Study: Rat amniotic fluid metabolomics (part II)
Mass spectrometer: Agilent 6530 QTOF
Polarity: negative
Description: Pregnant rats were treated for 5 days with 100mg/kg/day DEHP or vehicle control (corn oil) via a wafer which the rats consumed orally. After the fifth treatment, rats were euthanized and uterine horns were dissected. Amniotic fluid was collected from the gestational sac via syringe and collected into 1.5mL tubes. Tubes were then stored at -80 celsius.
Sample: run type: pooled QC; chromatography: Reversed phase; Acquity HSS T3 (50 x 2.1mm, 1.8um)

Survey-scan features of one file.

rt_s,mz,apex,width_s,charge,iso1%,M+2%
523,242.941,6.1e3,10,-,-,-
524,242.936,5.8e3,10,-,-,-
525,411.261,2.6e3,5,1,22,-
528,246.052,3.2e3,29,-,-,-
529,313.037,1.8e3,32,-,-,-
530,223.007,3.1e3,30,-,-,-
533,247.047,1.5e3,26,-,-,-
535,477.108,4.8e3,5,1,27,-
535,545.095,2.6e3,5,1,33,-
535,695.307,1.0e4,3,1,46,13
535,405.109,6.9e3,5,1,17,37
535,416.139,4.9e3,7,1,27,-
535,717.287,4.3e3,3,1,39,12
535,473.095,2.9e3,5,1,23,40
535,785.277,1.6e3,4,1,51,-
536,483.124,5.1e3,5,1,23,-
538,617.314,1.4e3,5,-,-,-
540,240.971,2.1e3,8,-,-,-
541,242.934,6.2e3,19,-,-,-
543,240.913,6.9e3,38,1,10,-
543,161.046,1.8e3,32,-,-,-
545,630.289,1.6e3,4,2,72,-
546,248.962,1.9e3,49,-,-,-
547,439.160,1.8e3,5,-,-,-
548,673.803,3.6e3,4,2,66,-
549,448.270,3.0e3,5,1,24,39
550,161.045,1.9e3,50,-,-,-
551,763.361,2.5e3,5,1,45,-
553,788.817,4.3e3,5,2,78,-
553,796.801,1.5e3,5,2,99,-
553,785.809,3.7e3,4,2,81,-
553,767.572,1.6e3,4,-,-,-
553,230.956,1.5e3,16,-,-,-
556,687.322,3.4e3,4,1,50,11
559,197.081,8.0e3,5,1,11,-
560,710.390,6.6e3,4,2,74,-
560,728.378,2.2e3,5,2,80,-
563,295.028,3.0e3,9,1,20,-
564,345.134,1.8e3,6,1,21,-
564,959.497,1.7e3,4,1,62,-
568,493.242,1.6e3,3,-,-,-
568,130.067,1.6e3,5,-,-,-
568,747.369,1.6e3,4,1,48,-
569,957.967,3.0e3,6,1,19,-
569,956.976,1.7e3,10,-,-,-
571,932.422,2.1e3,5,1,46,-
571,742.308,3.2e3,5,2,90,-
572,191.018,1.7e3,5,-,-,-
572,901.359,2.5e3,5,1,48,20
574,442.267,2.0e3,4,1,27,-
575,189.113,4.3e3,4,1,12,-
576,248.961,1.9e3,68,-,-,-
579,243.032,2.9e3,23,-,-,-
580,871.864,3.5e3,4,2,86,-
581,379.160,1.7e3,5,-,-,-
583,688.297,1.5e3,5,1,52,-
587,130.962,1.5e3,77,-,-,-
588,232.916,1.9e3,196,-,-,-
592,940.453,1.9e3,4,1,54,-
592,213.022,1.1e4,30,-,-,-
596,323.074,3.0e3,4,-,-,-
596,161.039,1.6e3,3,-,-,-
598,161.044,1.7e3,4,-,-,-
599,487.306,7.6e3,6,1,26,30
599,758.376,2.7e3,5,1,43,17
600,189.113,6.5e3,5,1,11,-
603,641.278,2.0e3,5,2,81,-
603,178.975,1.9e3,92,-,-,-
603,230.956,1.7e3,13,-,-,-
603,605.034,1.7e3,5,-,-,-
604,615.307,7.5e3,5,2,75,-
604,633.295,5.5e3,5,2,74,-
604,256.954,1.6e3,9,-,-,-
607,145.086,2.3e3,6,-,-,-
608,181.086,2.7e3,4,-,-,-
612,193.049,2.1e3,6,-,-,-
613,902.452,3.5e3,7,1,59,19
613,190.928,1.5e3,78,-,-,-
617,962.434,2.3e3,4,1,57,20
617,940.453,1.0e4,5,1,55,22
621,757.831,1.7e3,4,2,68,-
624,269.150,4.0e3,6,1,19,-
624,261.135,1.9e3,4,-,-,-
627,203.128,1.5e3,5,-,-,-
628,310.930,2.3e3,127,-,-,-
628,179.055,1.6e3,115,-,-,-
630,215.036,3.5e3,53,-,-,-
632,179.056,1.6e3,52,-,-,-
635,169.123,2.7e3,5,-,-,-
636,213.114,2.6e3,5,-,-,-
639,604.316,2.1e3,5,2,53,-
639,317.114,3.4e3,6,-,-,-
642,785.812,3.8e3,5,2,73,-
642,180.973,3.5e3,685,-,-,-
643,178.975,1.8e3,74,-,-,-
643,175.019,2.8e3,19,-,-,-
644,363.181,1.6e3,5,-,-,-
645,397.151,3.3e3,18,-,-,-
646,209.079,4.1e3,5,-,-,-
646,232.918,1.5e3,6,-,-,-
648,926.373,2.6e3,5,1,49,25
650,304.914,2.0e3,197,-,-,-
651,411.130,3.7e3,18,1,26,-
651,259.027,2.0e3,17,-,-,-
651,248.962,2.0e3,95,-,-,-
656,207.931,1.6e3,132,-,-,-
660,485.166,4.4e3,5,1,31,-
663,203.129,3.6e3,5,1,11,-
663,599.251,1.7e3,6,1,35,-
664,183.066,2.2e3,6,-,-,-
664,393.156,2.2e3,8,-,-,-
664,273.124,1.6e3,5,-,-,-
665,194.047,1.8e3,5,-,-,-
665,317.114,5.9e3,5,1,22,-
666,171.102,8.0e3,7,1,11,-
674,140.986,4.6e3,677,-,-,-
675,699.857,2.7e3,5,2,68,-
675,132.868,2.1e3,690,-,-,-
675,681.868,7.1e3,5,2,87,-
679,317.114,3.1e3,5,1,29,-
680,317.115,4.2e3,4,1,21,-
680,273.124,2.1e3,5,-,-,-
682,383.154,3.2e3,14,1,25,-
682,249.024,1.5e3,6,-,-,-
689,237.023,3.3e3,34,-,-,-
689,197.081,2.8e3,5,1,13,-
689,265.069,2.2e3,5,-,-,-
689,310.930,2.1e3,64,-,-,-
689,178.975,1.7e3,10,-,-,-
690,345.155,8.7e3,6,1,20,6
691,161.045,1.6e3,124,-,-,-
691,223.108,5.3e3,5,-,-,-
691,600.389,3.2e3,6,1,40,42
693,134.866,2.2e3,282,-,-,-
694,331.130,2.5e3,6,-,-,-
695,213.082,1.5e3,6,-,-,-
696,453.157,1.8e3,21,1,26,-
698,803.394,3.1e3,5,1,40,14
703,221.946,1.8e3,94,-,-,-
703,345.156,3.0e3,6,1,22,-
703,227.088,2.8e3,7,1,15,-
706,361.223,3.0e3,6,1,21,-
706,405.177,2.8e3,5,1,22,-
709,209.081,6.4e3,5,1,11,-
711,544.253,2.9e3,5,2,61,-
711,251.093,2.8e3,4,-,-,-
711,227.038,2.7e3,29,-,-,-
711,309.133,1.8e3,7,-,-,-
711,256.955,1.5e3,15,-,-,-
711,545.247,2.7e3,5,2,45,-
711,130.955,1.8e3,44,-,-,-
714,439.162,1.9e3,5,1,29,-
716,347.151,3.9e3,5,1,23,-
717,190.928,1.6e3,126,-,-,-
719,962.465,9.4e3,5,2,100,-
720,331.130,3.9e3,6,1,30,-
720,973.456,2.1e3,5,2,118,-
723,707.763,3.7e3,5,2,85,-
723,698.273,1.6e3,6,-,-,-
725,628.730,3.6e3,5,2,57,-
725,219.846,1.9e3,22,-,-,-
726,157.087,7.1e3,11,-,-,-
726,343.045,3.5e3,4,-,-,-
726,160.842,2.3e3,9,-,-,-
726,255.822,1.5e3,28,-,-,-
727,265.025,6.3e3,5,1,14,35
727,337.024,4.9e3,6,-,-,-
727,437.122,3.8e3,4,1,27,-
727,405.013,2.3e3,6,1,14,-
728,162.839,1.9e3,11,-,-,-
729,199.096,1.6e3,6,-,-,-
731,331.130,6.5e3,6,1,23,-
731,255.113,4.1e3,8,-,-,-
731,967.536,1.7e3,5,1,67,-
732,421.060,7.0e3,17,-,-,-
732,387.185,1.8e3,10,1,28,-
734,224.062,2.2e3,30,-,-,-
735,422.063,1.6e3,19,-,-,-
735,495.225,2.2e3,6,-,-,-
736,235.925,1.5e3,189,-,-,-
736,214.144,1.6e3,5,-,-,-
737,171.104,1.5e3,7,-,-,-
738,583.256,5.5e3,7,1,42,11
740,304.914,2.0e3,32,-,-,-
741,323.114,1.7e3,5,-,-,-
742,360.102,4.5e3,5,1,25,-
742,428.089,1.5e3,4,-,-,-
745,130.954,2.0e3,14,-,-,-
745,248.962,1.8e3,81,-,-,-
746,352.086,4.6e3,20,-,-,-
748,221.944,1.9e3,5,-,-,-
750,239.090,2.4e3,5,-,-,-
753,221.948,2.0e3,6,-,-,-
755,245.081,1.5e3,7,-,-,-
756,891.494,5.4e3,6,2,101,-
757,190.928,1.6e3,42,-,-,-
759,261.022,1.5e3,24,-,-,-
760,361.223,1.5e3,5,-,-,-
760,957.970,1.5e3,200,-,-,-
761,307.118,3.1e3,5,1,20,-
762,304.913,1.8e3,23,-,-,-
762,232.916,1.8e3,117,-,-,-
764,231.052,1.5e3,22,-,-,-
765,962.448,8.1e3,5,1,51,21
766,265.850,1.4e3,7,-,-,-
767,130.952,2.4e3,31,-,-,-
767,219.846,1.6e3,65,-,-,-
768,884.413,1.9e3,5,2,108,-
769,173.118,2.8e3,6,-,-,-
770,265.851,1.5e3,86,-,-,-
772,397.178,4.2e3,5,1,28,40
772,407.207,2.6e3,6,1,26,14
773,727.844,4.3e3,5,2,90,-
773,385.156,2.5e3,13,1,20,-
774,738.833,1.5e3,4,2,68,-
775,451.141,4.0e3,12,1,29,-
779,702.383,1.7e3,4,1,34,-
780,201.113,3.9e3,5,1,12,-
780,361.223,2.9e3,6,1,20,-
781,445.205,1.9e3,5,1,25,-
782,283.118,3.1e3,5,-,-,-
783,319.050,4.8e3,5,1,14,-
783,387.038,1.7e3,6,-,-,-
783,471.202,4.1e3,4,1,30,-
783,493.184,2.6e3,4,1,39,23
783,457.224,1.9e3,4,1,25,-
783,317.105,1.7e3,5,-,-,-
783,73.030,1.6e3,5,-,-,-
783,271.074,1.5e3,6,-,-,-
784,289.106,5.8e3,5,1,18,-
784,508.278,3.6e3,5,1,36,-
784,325.067,3.4e3,6,-,-,-
784,351.077,2.3e3,6,-,-,-
784,357.094,1.8e3,6,-,-,-
784,419.067,1.5e3,3,-,-,-
786,159.102,7.3e3,6,1,11,-
786,589.302,2.0e3,4,1,39,-
787,200.128,4.8e3,5,-,-,-
787,632.342,1.6e3,3,2,62,-
789,409.223,2.1e3,5,1,24,-
789,530.166,1.8e3,5,1,27,-
789,399.194,1.8e3,5,-,-,-
789,189.092,1.7e3,5,-,-,-
790,213.113,4.0e3,4,1,11,-
791,161.045,1.6e3,77,-,-,-
794,361.223,2.2e3,5,1,32,-
796,178.975,1.9e3,108,-,-,-
796,207.932,1.7e3,31,-,-,-
799,190.933,1.8e3,11,-,-,-
801,223.097,3.7e3,7,-,-,-
803,437.055,3.1e3,16,-,-,-
804,385.170,2.1e3,10,-,-,-
806,313.120,2.5e3,5,1,28,-
808,314.034,1.9e3,5,-,-,-
809,413.201,2.2e3,14,-,-,-
810,213.113,2.3e3,6,-,-,-
811,381.123,1.0e4,5,1,21,36
811,345.146,8.5e3,5,1,23,-
813,222.114,3.3e3,5,-,-,-
814,954.992,3.2e3,5,2,102,-
814,343.212,2.9e3,6,1,23,-
816,166.924,1.8e3,106,-,-,-
816,178.975,1.7e3,19,-,-,-
818,251.038,1.7e3,45,-,-,-
818,248.961,2.3e3,123,-,-,-
819,225.065,1.8e3,31,-,-,-
820,377.162,1.6e3,10,1,29,-
827,221.945,1.7e3,3,-,-,-
828,244.909,4.1e3,24,-,-,-
829,246.906,3.8e3,26,-,-,-
829,541.266,5.2e3,5,1,32,-
831,543.280,2.8e3,6,1,26,-
832,424.196,2.3e3,6,-,-,-
832,493.153,1.8e3,6,1,48,24
833,134.866,2.1e3,36,-,-,-
833,475.194,1.6e3,6,1,40,-
833,343.212,7.1e3,5,1,21,-
834,225.110,3.2e3,6,1,15,-
834,473.184,1.6e3,6,-,-,-
835,204.947,2.0e3,19,-,-,-
835,539.248,1.7e3,6,-,-,-
837,183.102,2.2e3,7,-,-,-
839,134.868,1.8e3,7,-,-,-
840,609.253,1.8e3,6,1,39,-
841,431.226,1.7e3,5,-,-,-
841,207.931,1.5e3,61,-,-,-
843,178.974,1.8e3,31,-,-,-
843,177.128,1.5e3,5,-,-,-
845,349.098,2.1e3,6,1,30,53
845,387.183,1.5e3,11,-,-,-
846,204.081,1.7e3,6,-,-,-
850,343.212,4.7e3,13,1,21,-
851,213.113,1.7e3,5,-,-,-
852,228.160,2.5e3,5,-,-,-
853,253.107,3.6e3,6,-,-,-
853,190.928,2.0e3,141,-,-,-
853,232.914,1.7e3,9,-,-,-
854,225.110,2.2e3,6,-,-,-
855,411.187,3.8e3,12,1,26,-
855,600.285,3.1e3,9,1,37,16
855,134.867,1.9e3,24,-,-,-
857,263.128,3.5e3,5,1,20,-
858,433.213,1.6e3,4,-,-,-
860,178.972,1.6e3,11,-,-,-
861,541.266,4.9e3,5,1,27,9
861,481.243,1.7e3,4,1,25,-
864,387.184,3.9e3,13,1,27,-
866,347.185,2.4e3,5,1,18,-
867,382.154,2.4e3,7,-,-,-
867,607.237,2.0e3,5,1,41,-
867,224.564,1.8e3,50,-,-,-
869,349.096,5.5e3,5,1,20,34
871,224.562,1.4e3,3,-,-,-
871,759.385,2.8e3,5,2,77,-
872,251.093,5.8e3,7,1,18,-
872,180.103,5.7e3,5,1,17,-
873,437.163,3.9e3,15,-,-,-
874,232.916,1.8e3,36,-,-,-
874,378.102,2.2e3,17,1,28,-
875,134.868,1.9e3,4,-,-,-
876,343.210,1.5e3,6,-,-,-
877,223.097,5.9e3,5,-,-,-
878,525.271,7.1e3,5,1,35,10
878,225.148,2.8e3,4,-,-,-
879,289.070,2.0e3,4,-,-,-
879,343.213,1.7e3,15,-,-,-
880,225.065,2.0e3,18,-,-,-
881,291.124,3.1e3,5,1,20,-
881,134.866,2.1e3,11,-,-,-
882,481.244,6.0e3,4,1,25,9
885,549.200,1.6e3,4,1,30,-
886,527.214,1.0e4,5,1,29,6
886,227.128,2.3e3,6,-,-,-
887,178.974,1.7e3,76,-,-,-
888,211.133,3.1e3,5,-,-,-
893,541.265,5.0e3,6,1,34,10
893,162.839,1.7e3,21,-,-,-
894,254.147,1.8e3,12,-,-,-
895,221.946,2.4e3,189,-,-,-
896,253.144,9.9e3,12,-,-,-
896,215.127,2.4e3,4,-,-,-
896,215.129,2.4e3,6,-,-,-
897,225.066,2.2e3,45,-,-,-
897,232.916,2.0e3,42,-,-,-
899,134.865,1.9e3,9,-,-,-
900,539.249,3.0e3,5,1,25,-
900,467.193,3.2e3,7,1,25,-
901,451.201,1.6e3,11,-,-,-
903,227.128,1.9e3,12,-,-,-
904,345.170,5.3e3,5,1,21,-
904,427.186,1.4e3,8,-,-,-
906,251.095,2.1e3,18,-,-,-
907,221.118,7.2e3,6,1,14,-
907,289.106,2.2e3,6,-,-,-
907,187.134,1.7e3,9,-,-,-
908,984.003,1.5e3,5,1,48,-
908,238.081,2.1e3,4,2,29,-
908,134.869,1.7e3,13,-,-,-
909,193.087,8.0e3,7,1,13,-
909,291.124,2.7e3,5,-,-,-
911,488.193,3.0e3,5,1,34,-
911,314.103,1.6e3,5,-,-,-
912,343.213,5.5e3,6,1,22,-
914,385.170,2.4e3,16,1,29,-
914,248.961,1.6e3,20,-,-,-
915,779.459,4.4e3,5,1,52,48
917,387.184,1.7e3,13,-,-,-
917,199.134,1.7e3,8,-,-,-
918,333.207,2.8e3,6,1,25,-
921,427.116,2.4e3,9,-,-,-
922,251.094,3.3e3,10,1,26,-
922,257.819,1.9e3,38,-,-,-
922,219.847,1.9e3,58,-,-,-
922,436.149,6.5e3,21,-,-,-
922,343.212,5.5e3,5,1,22,-
922,605.239,2.4e3,6,1,47,-
922,951.422,2.1e3,6,1,65,31
922,207.101,1.8e3,10,-,-,-
923,371.181,2.4e3,11,-,-,-
923,255.822,2.3e3,28,-,-,-
924,427.119,3.2e3,18,-,-,-
925,291.123,3.7e3,5,1,18,-
925,757.306,2.9e3,14,1,52,-
925,162.839,2.4e3,20,-,-,-
925,205.840,2.1e3,35,-,-,-
926,425.118,7.8e3,22,1,26,-
926,497.117,5.4e3,19,1,30,13
927,503.134,4.0e3,19,1,29,13
927,437.149,2.8e3,21,1,25,-
927,565.104,2.6e3,19,-,-,-
927,361.127,2.2e3,5,-,-,-
927,221.843,1.5e3,32,-,-,-
928,173.118,2.2e3,7,-,-,-
928,129.128,1.7e3,13,-,-,-
929,413.200,2.9e3,12,1,32,-
930,571.121,1.5e3,21,1,25,-
931,190.926,1.4e3,5,-,-,-
932,819.421,1.8e3,5,2,92,-
932,225.067,2.0e3,4,-,-,-
933,227.128,3.0e3,6,-,-,-
